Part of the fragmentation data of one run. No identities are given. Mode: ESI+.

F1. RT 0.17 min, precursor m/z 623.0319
Dominant (>50%): [540.005	623.030]
Intermediate (10-50%): [331.952	393.970	455.989	475.993	477.987	541.007	558.013]
Minor (<10%): [373.957	395.971	413.972	415.978	457.985]

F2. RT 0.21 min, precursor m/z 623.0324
Dominant (>50%): [540.006	623.033]
Intermediate (10-50%): [351.961	393.970	455.985	475.990	477.988	541.010	558.010]
Minor (<10%): [331.953	413.978	415.966	478.990	559.011]

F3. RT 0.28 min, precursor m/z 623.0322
Dominant (>50%): [540.004	558.015	623.030]
Intermediate (10-50%): [393.971	415.969	455.990	475.999	477.988]
Minor (<10%): [289.942	331.957	333.952	351.959	413.983	541.012]

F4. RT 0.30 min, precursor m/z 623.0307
Dominant (>50%): [540.005	623.031]
Intermediate (10-50%): [393.969	413.977	415.976	455.986	475.995	477.988	558.016]
Minor (<10%): [274.931	331.957	351.961	457.979	541.010]

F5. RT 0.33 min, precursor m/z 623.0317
Dominant (>50%): [540.005	623.035]
Intermediate (10-50%): [331.949	393.975	413.975	415.971	455.987	457.978	475.995	477.988	558.014]
Minor (<10%): [292.921	541.008	559.024]

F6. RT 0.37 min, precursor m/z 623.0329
Dominant (>50%): [540.004	623.034]
Intermediate (10-50%): [331.950	393.972	413.974	415.967	455.985	475.992	477.988	558.013]
Minor (<10%): [289.942	333.949	457.980	541.008]

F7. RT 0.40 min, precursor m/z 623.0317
Dominant (>50%): [540.004	623.031]
Intermediate (10-50%): [351.963	393.967	413.977	415.968	455.987	475.989	477.991	541.007	558.014]
Minor (<10%): [248.976	477.000	493.996]

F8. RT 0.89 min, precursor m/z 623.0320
Dominant (>50%): [540.004	623.031]
Intermediate (10-50%): [393.973	413.978	415.970	475.994	477.992	541.009	558.015]
Minor (<10%): [290.926	331.953	395.961	455.993	478.976]

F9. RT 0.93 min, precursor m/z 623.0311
Dominant (>50%): [540.006	623.034]
Intermediate (10-50%): [351.957	393.970	413.974	455.989	475.996	477.991	541.009	558.015]
Minor (<10%): [290.920	331.953	353.960	415.976]

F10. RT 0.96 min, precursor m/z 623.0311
Dominant (>50%): [540.006	623.032]
Intermediate (10-50%): [393.967	455.989	475.991	477.992	541.009	558.018]
Minor (<10%): [269.935	289.945	291.934	351.961	413.982	415.968]

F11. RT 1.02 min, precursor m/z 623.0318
Dominant (>50%): [540.003	623.031]
Intermediate (10-50%): [393.967	413.977	415.972	455.988	475.994	477.988	558.015]
Minor (<10%): [287.947	289.941	331.953	395.966	478.988]

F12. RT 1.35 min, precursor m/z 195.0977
Dominant (>50%): [126.114]
Intermediate (10-50%): [111.088	125.105]
Minor (<10%): [94.063	96.067	123.081	127.116	138.064	174.968]

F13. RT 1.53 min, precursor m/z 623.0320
Dominant (>50%): [540.004	623.033]
Intermediate (10-50%): [393.970	413.980	455.985	475.989	477.989	541.010	558.016]
Minor (<10%): [331.954	351.957	353.953	373.963	415.967]

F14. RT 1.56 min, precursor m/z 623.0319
Dominant (>50%): [540.003	623.034]
Intermediate (10-50%): [331.956	351.960	393.969	413.974	455.986	475.990	477.991	541.011	558.015]
Minor (<10%): [289.941	353.959	416.972]

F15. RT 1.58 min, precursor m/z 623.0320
Dominant (>50%): [540.005	623.032]
Intermediate (10-50%): [393.964	415.974	455.993	475.996	477.988	558.015]
Minor (<10%): [329.962	331.952	351.957	353.955	456.987	541.004]

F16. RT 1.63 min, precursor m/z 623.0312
Dominant (>50%): [540.008	623.033]
Intermediate (10-50%): [289.940	331.950	393.972	413.977	415.967	455.988	475.994	477.986	541.011	558.018]
Minor (<10%): [351.958	457.983]

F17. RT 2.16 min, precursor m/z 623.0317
Dominant (>50%): [540.005	623.035]
Intermediate (10-50%): [331.953	393.975	413.973	455.986	475.993	477.987	558.018]
Minor (<10%): [287.945	291.938	351.959	415.975	541.008]

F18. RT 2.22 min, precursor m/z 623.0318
Dominant (>50%): [540.008	623.029]
Intermediate (10-50%): [331.950	393.967	413.979	455.986	475.986	477.985	478.985	541.005	558.015]
Minor (<10%): [269.937	415.969	559.018]

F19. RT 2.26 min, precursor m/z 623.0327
Dominant (>50%): [540.003	623.031]
Intermediate (10-50%): [351.957	393.969	415.969	455.981	475.986	477.988	541.011	558.013]
Minor (<10%): [245.932	289.944	291.936	413.973]

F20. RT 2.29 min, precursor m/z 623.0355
Dominant (>50%): [540.006	623.034]
Intermediate (10-50%): [331.951	393.977	477.991	558.015]
Minor (<10%): [269.933	274.931	289.939	351.963	413.977	455.999	475.992	541.011]

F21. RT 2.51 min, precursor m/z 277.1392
Dominant (>50%): [92.048	108.044	124.086	156.010	186.032	204.043]
Intermediate (10-50%): [95.057	213.113]
Minor (<10%): [107.058	110.057	122.071	123.078	125.069	234.954]

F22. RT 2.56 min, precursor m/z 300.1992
Dominant (>50%): [143.093	159.063	202.106	216.123]
Intermediate (10-50%): [99.043	123.080	123.115	145.048	184.131	193.138	217.124	227.138	245.151	250.156]

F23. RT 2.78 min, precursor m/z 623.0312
Dominant (>50%): [540.007	623.030]
Intermediate (10-50%): [393.967	455.988	475.995	477.985	541.007	558.017]
Minor (<10%): [289.943	331.951	351.959	352.948	415.971	457.980]

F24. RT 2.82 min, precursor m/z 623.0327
Dominant (>50%): [540.005	623.033]
Intermediate (10-50%): [393.969	415.965	455.988	475.989	477.989	558.012]
Minor (<10%): [289.941	329.954	331.954	337.118	351.957	413.979]

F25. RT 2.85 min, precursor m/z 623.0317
Dominant (>50%): [540.004	623.029]
Intermediate (10-50%): [331.952	393.970	413.973	415.969	455.987	475.991	477.990	558.015]
Minor (<10%): [289.935	411.987	457.981	541.008]

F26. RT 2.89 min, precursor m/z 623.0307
Dominant (>50%): [540.004	623.034]
Intermediate (10-50%): [393.968	455.988	475.993	477.988	558.016]
Minor (<10%): [311.944	329.954	331.956	351.956	413.977	415.972	541.002]

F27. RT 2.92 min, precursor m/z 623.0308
Dominant (>50%): [540.005	623.035]
Intermediate (10-50%): [393.971	415.972	455.990	475.991	477.991	541.006	558.012]
Minor (<10%): [287.944	323.146	371.969	413.975	457.984]

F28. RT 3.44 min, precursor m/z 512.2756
Dominant (>50%): [435.227	495.249	512.276]
Intermediate (10-50%): [436.229	496.252]
Minor (<10%): [158.080	192.137	206.116	437.232	452.255	477.238	497.255]

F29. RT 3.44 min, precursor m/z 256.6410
Dominant (>50%): [190.085]
Intermediate (10-50%): [181.081	188.033	192.137	199.091	211.091	217.049	218.117	220.096	229.103]
Minor (<10%): [140.069	173.119	191.081	208.100]

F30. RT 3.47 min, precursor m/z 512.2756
Dominant (>50%): [435.228	495.250	512.275]
Intermediate (10-50%): [436.230	496.251]
Minor (<10%): [140.068	158.081	192.139	206.116	209.079	437.239	452.256	477.238	497.254]

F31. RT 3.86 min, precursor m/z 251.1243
Dominant (>50%): [182.087]
Intermediate (10-50%): [97.064	147.029	174.127	175.023	176.141	188.035	191.098	200.100	233.081]
Minor (<10%): [142.083	161.122	188.144	193.042]

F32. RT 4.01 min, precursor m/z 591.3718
Dominant (>50%): [591.374]
Intermediate (10-50%): [181.082	197.080	589.358]
Minor (<10%): [123.041	123.080	183.060	209.074	211.093	251.129	255.124	267.121	269.131	365.190]

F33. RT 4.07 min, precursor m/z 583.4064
Dominant (>50%): [310.237]
Intermediate (10-50%): [84.080	264.232	282.242	292.226	311.241	409.306]
Minor (<10%): [130.085	283.246	293.230	391.296	410.308	494.359]

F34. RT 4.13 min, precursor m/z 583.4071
Dominant (>50%): [310.237]
Intermediate (10-50%): [84.080	264.230	282.242	292.226	311.242	409.305]
Minor (<10%): [130.085	283.248	293.229	308.224	391.295	410.309	494.360]

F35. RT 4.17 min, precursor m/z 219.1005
Dominant (>50%): [176.081	204.077	219.099]
Intermediate (10-50%): [175.073]
Minor (<10%): [91.052	106.041	107.050	147.078	161.056	163.111	189.054	191.103	203.065	205.079]

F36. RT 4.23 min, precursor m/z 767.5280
Dominant (>50%): [282.205	381.274]
Intermediate (10-50%): [254.213	264.195	283.210	382.278	466.329	467.331	537.369]
Minor (<10%): [123.041	265.198	363.265	538.360	650.454]

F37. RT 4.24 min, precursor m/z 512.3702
Dominant (>50%): [84.080	310.236]
Intermediate (10-50%): [123.040	123.079	130.083	137.056	193.085	209.078	237.110	264.231	265.102	282.242	292.226	311.240]

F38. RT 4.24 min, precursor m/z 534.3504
Dominant (>50%): [449.298	534.350]
Intermediate (10-50%): [350.230	450.299]
Minor (<10%): [97.065	123.041	179.066	181.083	197.078	331.233	351.234	403.293	407.211	448.314]

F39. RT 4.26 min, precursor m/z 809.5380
Dominant (>50%): [324.216	423.285]
Intermediate (10-50%): [325.219	424.288	508.339	509.344	579.375	692.459]
Minor (<10%): [278.209	296.219	306.207	395.291	425.288	580.378]

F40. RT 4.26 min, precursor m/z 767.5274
Dominant (>50%): [282.206	381.274]
Intermediate (10-50%): [254.211	264.194	283.208	363.266	382.278	466.327	467.330	537.364	650.451]
Minor (<10%): [296.220	302.205	364.267]

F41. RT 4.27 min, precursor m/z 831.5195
Dominant (>50%): [831.522]
Intermediate (10-50%): [619.379]
Minor (<10%): [123.079	181.081	193.122	195.097	255.116	309.168	473.237	520.311	521.309	620.379	732.452	733.450]

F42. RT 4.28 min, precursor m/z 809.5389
Dominant (>50%): [324.217	423.286]
Intermediate (10-50%): [296.221	306.206	325.219	395.291	405.274	424.289	508.338	509.340	579.375	692.461]
Minor (<10%): [278.210	580.381]

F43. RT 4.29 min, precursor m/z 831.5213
Dominant (>50%): [831.522]
Intermediate (10-50%): [619.378	732.454]
Minor (<10%): [181.084	195.100	197.077	209.077	253.106	311.142	441.211	520.304	620.383	731.463	733.455]

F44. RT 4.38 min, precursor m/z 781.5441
Dominant (>50%): [296.221	395.290]
Intermediate (10-50%): [278.212	292.226	297.226	302.207	310.237	396.294	480.343	481.346	551.380	552.386	664.463]
Minor (<10%): [377.276]

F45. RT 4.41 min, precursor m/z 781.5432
Dominant (>50%): [395.291]
Intermediate (10-50%): [278.211	292.226	296.221	302.206	310.237	377.279	396.292	480.343	551.381	664.462]
Minor (<10%): [297.224	481.346	552.383]

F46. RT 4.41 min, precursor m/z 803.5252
Dominant (>50%): [803.526]
Intermediate (10-50%): [704.456]
Minor (<10%): [123.040	179.105	195.097	197.076	209.074	211.093	255.121	398.242	411.215	703.467	705.463	706.466]

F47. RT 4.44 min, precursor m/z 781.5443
Dominant (>50%): [395.290]
Intermediate (10-50%): [278.211	292.226	296.221	310.237	377.278	396.294	480.343	481.346	551.381	664.465]
Minor (<10%): [264.231	302.207	311.239]

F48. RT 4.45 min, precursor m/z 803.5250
Dominant (>50%): [803.525]
Intermediate (10-50%): [704.455]
Minor (<10%): [123.077	193.085	195.096	209.077	211.094	255.120	398.245	658.457	703.464	705.460	706.462	801.509]

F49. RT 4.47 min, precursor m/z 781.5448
Dominant (>50%): [395.290]
Intermediate (10-50%): [264.230	292.225	294.205	308.219	310.237	377.275	393.274	396.291	478.325	480.343	481.349	551.376	664.473]

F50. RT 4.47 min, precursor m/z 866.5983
Dominant (>50%): [310.237	409.306	494.360]
Intermediate (10-50%): [292.227	311.242	373.248	391.295	410.309	495.361	565.395	678.478	679.488	777.550	778.554]

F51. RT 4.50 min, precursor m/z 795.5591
Dominant (>50%): [310.237	409.306]
Intermediate (10-50%): [292.226	311.240	410.309	494.359	495.361	565.398	678.480]
Minor (<10%): [282.243	302.208	391.294	566.400	679.483]

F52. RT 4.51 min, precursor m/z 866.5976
Dominant (>50%): [310.236	409.306	494.359]
Intermediate (10-50%): [292.225	373.245	391.295	410.310	495.363	565.396	566.399	678.485	777.547	778.545]
Minor (<10%): [679.480]

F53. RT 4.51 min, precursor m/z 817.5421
Dominant (>50%): [817.542]
Intermediate (10-50%): [718.474]
Minor (<10%): [123.040	195.100	197.075	211.093	255.120	605.398	672.464	700.462	701.469	717.491	719.476	720.484]

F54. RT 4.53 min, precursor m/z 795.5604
Dominant (>50%): [310.237	409.306]
Intermediate (10-50%): [292.227	311.240	410.309	494.359	495.363	565.396	678.481]
Minor (<10%): [282.242	302.207	391.296	566.398	679.483]

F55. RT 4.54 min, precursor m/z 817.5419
Dominant (>50%): [817.542]
Intermediate (10-50%): [718.474]
Minor (<10%): [137.054	195.099	197.077	255.121	437.194	672.468	717.491	719.474	720.482]

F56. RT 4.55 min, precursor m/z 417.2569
Dominant (>50%): [119.084]
Intermediate (10-50%): [120.087	135.078]
Minor (<10%): [91.053	107.084	358.231	358.720	367.230]

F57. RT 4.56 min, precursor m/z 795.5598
Dominant (>50%): [310.237	409.306]
Intermediate (10-50%): [282.243	292.226	311.240	391.295	410.310	494.359	495.361	565.396	678.481]
Minor (<10%): [264.232	293.230	302.206]

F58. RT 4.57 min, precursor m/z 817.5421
Dominant (>50%): [817.542]
Intermediate (10-50%): [718.473]
Minor (<10%): [123.041	605.386	700.466	717.485	719.478	720.483	815.338	815.534]

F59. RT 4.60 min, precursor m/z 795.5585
Dominant (>50%): [310.238	407.291	409.305]
Intermediate (10-50%): [282.243	292.227	308.221	311.239	391.296	408.294	410.308	492.343	494.358	565.394	678.480]

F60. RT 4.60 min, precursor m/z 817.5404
Dominant (>50%): [815.526	817.540]
Intermediate (10-50%): [123.039	716.461	717.459	718.470]
Minor (<10%): [181.081	195.095	197.077	237.114	253.109	255.119	339.136	719.489]

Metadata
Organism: Myrmecridium schulzeri
Mass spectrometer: impact HD
Preparation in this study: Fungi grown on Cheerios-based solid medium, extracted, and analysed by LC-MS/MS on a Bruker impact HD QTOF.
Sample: medium: Cheerios-based medium; material: fungal culture extract
Project: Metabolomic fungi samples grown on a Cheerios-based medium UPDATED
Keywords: Metabolomic, fungi, Microbes, Cheerios
